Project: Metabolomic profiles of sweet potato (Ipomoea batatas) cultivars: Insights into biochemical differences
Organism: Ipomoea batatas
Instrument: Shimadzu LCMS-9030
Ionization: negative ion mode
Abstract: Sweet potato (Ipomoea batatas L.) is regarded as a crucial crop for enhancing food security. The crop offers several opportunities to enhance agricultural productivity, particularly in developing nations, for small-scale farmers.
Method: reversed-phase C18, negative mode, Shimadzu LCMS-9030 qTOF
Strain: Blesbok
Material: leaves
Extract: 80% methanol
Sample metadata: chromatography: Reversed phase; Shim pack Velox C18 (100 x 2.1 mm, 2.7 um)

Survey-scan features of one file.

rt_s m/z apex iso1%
398 631.2437 3.2e3 -
398 560.6939 9.7e2 -
398 559.5868 1.4e3 128
398 249.1497 1.4e3 -
398 560.0829 2.3e3 77
398 551.4077 1.4e3 -
398 437.2327 9.1e2 -
399 560.1953 2.5e3 -
399 611.2397 8.8e2 -
399 559.8416 2.3e3 -
399 561.1718 1.6e3 28
399 560.1254 1.2e3 -
399 561.4514 2.8e3 -
399 560.0568 2.2e3 -
399 723.5108 1.1e3 -
399 549.4219 1.5e3 -
399 561.4283 1.3e3 -
399 559.2186 9.2e2 -
400 325.2177 1.1e3 -
400 560.0200 2.8e3 -
401 560.1102 1.4e3 -
401 724.5261 1.2e3 -
401 723.5637 1.1e3 -
401 807.3276 8.5e2 -
401 559.6571 1.0e3 -
401 807.5236 8.4e2 -
401 807.5301 9.8e2 -
401 723.5287 1.6e3 -
401 564.3239 1.6e3 -
401 560.2634 1.5e3 -
401 697.3665 1.1e3 -
402 293.2126 2.5e3 -
402 560.4790 2.2e3 -
402 560.1258 2.1e3 -
402 535.3138 1.6e3 -
402 559.2554 1.0e3 -
402 559.8618 1.3e3 -
402 559.8256 1.0e3 -
402 334.2392 9.2e2 -
402 559.4572 2.9e3 -
403 503.2422 2.7e3 -
403 577.8475 2.1e3 -
403 559.4270 9.1e2 -
403 560.4480 1.6e3 -
403 593.4285 1.9e3 -
403 578.5533 1.6e3 -
403 635.2303 2.2e3 -
404 718.1958 1.1e3 -
404 579.8911 2.1e3 -
404 689.3531 1.8e3 35
404 630.2304 8.9e2 -
404 579.9116 1.9e3 -
404 576.3317 1.9e3 -
404 580.1309 1.2e3 -
404 577.6263 3.0e3 -
404 653.3766 2.3e3 41
404 597.2890 1.3e3 -
404 298.1565 9.0e2 -
404 579.9220 2.9e3 -
404 576.2049 2.6e3 -
404 701.3883 1.8e3 -
404 594.1426 1.2e3 -
404 580.1655 1.1e3 -
404 579.7400 9.8e2 -
405 579.7067 1.5e3 -
405 771.3130 1.4e3 54
405 577.9182 3.0e3 -
405 785.3290 2.7e3 53
405 578.5894 2.1e3 -
405 629.2283 2.1e3 -
405 579.8708 1.8e3 -
405 578.6727 1.5e3 -
405 578.0264 3.0e3 -
405 579.2129 1.9e3 -
405 579.4749 1.8e3 -
405 580.4749 1.4e3 47
405 136.8914 1.1e3 -
405 580.5476 1.1e3 -
405 578.9346 3.1e3 -
405 578.4778 2.4e3 -
405 580.0038 2.2e3 50
405 662.2632 1.6e3 -
405 593.8246 1.0e3 -
406 579.8445 1.7e3 31
406 579.0202 2.9e3 64
406 578.6471 2.3e3 -
406 580.0969 1.8e3 -
406 594.4175 1.7e3 -
406 596.2834 1.7e3 -
406 580.3983 1.6e3 -
406 581.0614 1.0e3 71
406 578.8521 3.0e3 72
406 693.1994 2.8e3 45
406 578.5336 2.5e3 -
406 578.6199 2.4e3 131
406 579.9730 2.2e3 -
406 577.6072 1.9e3 -
406 580.9652 1.7e3 -
406 580.5117 1.1e3 -
406 579.8023 1.6e3 -
406 593.4997 9.1e2 -
406 577.6871 2.7e3 -
406 579.8867 2.5e3 -
406 579.5426 2.0e3 -
406 697.2288 1.5e3 -
406 580.0623 1.4e3 -
407 593.5358 1.2e3 -
407 695.2018 8.8e2 -
407 579.6246 1.2e3 -
407 578.3661 2.2e3 -
407 678.1985 2.0e3 -
407 580.4340 1.8e3 -
407 579.4421 2.8e3 -
407 580.0312 2.0e3 53
407 594.3951 1.6e3 -
407 718.1932 1.6e3 -
407 680.1980 9.5e2 -
408 577.9721 2.9e3 -
408 580.8943 1.3e3 52
408 578.7620 2.2e3 -
408 580.9271 1.3e3 -
408 594.1098 9.7e2 -
408 577.7082 3.2e3 -
408 577.5497 2.7e3 -
408 578.5627 2.6e3 -
408 594.4536 1.1e3 -
408 781.2321 9.5e2 -
408 576.9058 1.3e3 -
408 593.1263 9.0e2 -
409 578.9883 3.3e3 -
409 578.2185 3.1e3 -
409 579.0924 2.8e3 -
409 578.7898 2.8e3 116
409 578.5052 2.7e3 -
409 717.1882 2.5e3 -
409 679.1960 2.4e3 -
409 134.8942 2.2e3 -
409 731.2043 2.2e3 50
409 579.5091 1.8e3 -
409 594.3907 1.2e3 -
409 553.2978 2.6e3 -
409 579.5757 1.4e3 -
409 593.5495 1.1e3 -
409 579.9410 1.8e3 -
410 579.8451 2.4e3 31
410 580.9754 1.8e3 -
410 565.2694 1.8e3 32
410 577.9372 1.6e3 -
410 681.1933 1.2e3 -
410 200.8586 1.0e3 -
410 733.1987 1.0e3 -
410 747.1893 8.4e2 -
410 594.9593 8.4e2 -
410 552.3022 2.3e3 -
410 348.2549 1.3e3 -
410 408.2760 1.2e3 -
410 647.2624 3.1e3 -
410 713.2447 3.1e3 42
410 576.3318 1.5e3 -
410 577.8490 1.5e3 -
410 579.8701 2.1e3 -
410 582.2814 1.0e3 -
410 613.3007 9.6e2 -
411 580.1359 1.0e3 -
411 594.1862 8.8e2 -
411 515.3236 2.1e3 -
411 562.4553 1.0e3 -
411 719.1947 1.0e3 -
411 604.2359 1.1e3 -
411 579.7713 1.1e3 -
411 615.2478 9.6e2 -
412 577.0256 1.6e3 -
412 561.4653 2.8e3 -
412 578.2176 2.1e3 -
412 637.2268 1.1e3 -
412 309.1744 3.2e3 -
412 689.3532 1.6e3 -
412 299.2594 1.6e3 -
413 785.3285 2.5e3 55
413 580.9646 9.9e2 -
413 578.0054 2.1e3 -
413 544.2662 1.7e3 -
413 701.3876 1.5e3 -
413 771.3128 1.3e3 46
413 767.3693 9.0e2 -
413 576.2035 2.8e3 -
413 662.2543 9.9e2 -
414 577.5812 1.6e3 -
414 576.9988 1.4e3 -
414 664.3841 9.0e2 -
414 578.3668 1.7e3 -
414 579.8716 1.5e3 -
415 654.3811 8.5e2 -
415 578.5553 1.8e3 -
415 577.7240 1.7e3 -
415 554.2741 2.5e3 40
415 578.1404 2.1e3 -
415 578.0959 1.7e3 -
415 573.2928 1.1e3 -
415 579.5794 8.6e2 -
